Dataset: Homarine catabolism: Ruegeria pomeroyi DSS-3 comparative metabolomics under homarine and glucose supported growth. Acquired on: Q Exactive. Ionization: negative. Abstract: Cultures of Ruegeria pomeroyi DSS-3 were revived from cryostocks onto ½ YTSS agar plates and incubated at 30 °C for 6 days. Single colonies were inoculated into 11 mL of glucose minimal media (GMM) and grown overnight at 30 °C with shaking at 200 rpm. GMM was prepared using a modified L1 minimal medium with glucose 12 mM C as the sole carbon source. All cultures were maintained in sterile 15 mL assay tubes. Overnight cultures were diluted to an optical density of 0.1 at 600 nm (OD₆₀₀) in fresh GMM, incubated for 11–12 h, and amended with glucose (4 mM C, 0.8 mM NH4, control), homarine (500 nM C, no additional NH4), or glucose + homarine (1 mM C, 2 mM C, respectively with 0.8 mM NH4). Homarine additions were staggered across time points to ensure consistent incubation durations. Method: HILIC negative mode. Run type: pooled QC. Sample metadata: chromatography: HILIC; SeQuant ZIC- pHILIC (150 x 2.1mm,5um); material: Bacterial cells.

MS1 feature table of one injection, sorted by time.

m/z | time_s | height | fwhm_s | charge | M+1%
161.0823 | 453 | 8.2e4 | 7 | - | -
165.0772 | 453 | 7.8e4 | 5 | - | -
160.0613 | 453 | 6.7e4 | 27 | - | -
158.0714 | 453 | 4.9e4 | 27 | - | -
198.0777 | 454 | 1.2e5 | 17 | - | -
156.0557 | 455 | 5.4e4 | 17 | - | -
174.0664 | 455 | 4.4e4 | 45 | - | -
196.0621 | 455 | 4.1e4 | 13 | - | -
115.0388 | 456 | 5.1e4 | 33 | - | -
227.2310 | 456 | 3.4e4 | 20 | - | -
140.9850 | 457 | 7.4e4 | 18 | - | -
94.0034 | 457 | 5.5e4 | 9 | - | -
126.9039 | 457 | 3.9e4 | 38 | - | -
155.0352 | 457 | 3.6e4 | 14 | - | -
250.0363 | 457 | 3.4e4 | 12 | - | -
256.0857 | 458 | 6.8e4 | 25 | - | -
136.0505 | 459 | 3.1e5 | 21 | - | -
110.0347 | 459 | 3.0e5 | 22 | - | -
118.0398 | 459 | 2.6e5 | 17 | - | -
66.0085 | 459 | 1.8e5 | 13 | - | -
177.0773 | 459 | 1.5e5 | 18 | - | -
99.0187 | 459 | 1.4e5 | 23 | - | -
108.0554 | 459 | 1.4e5 | 18 | - | -
173.0824 | 459 | 1.4e5 | 18 | - | -
134.0712 | 459 | 1.3e5 | 19 | - | -
125.0345 | 459 | 1.2e5 | 14 | - | -
210.0780 | 459 | 8.2e4 | 13 | - | -
76.9868 | 459 | 7.0e4 | 19 | - | -
179.0565 | 459 | 5.2e4 | 16 | - | -
205.0725 | 459 | 4.6e4 | 18 | - | -
151.0503 | 459 | 4.2e4 | 31 | - | -
97.0031 | 459 | 3.6e4 | 13 | - | -
178.9961 | 459 | 3.5e4 | 18 | - | -
213.0889 | 460 | 6.9e4 | 16 | - | -
84.9894 | 460 | 5.3e4 | 38 | - | -
100.0028 | 460 | 3.7e4 | 65 | - | -
142.0400 | 460 | 3.7e4 | 14 | - | -
159.0289 | 461 | 1.7e5 | 13 | - | -
187.0970 | 461 | 3.7e4 | 41 | - | -
149.0458 | 462 | 1.1e5 | 17 | - | -
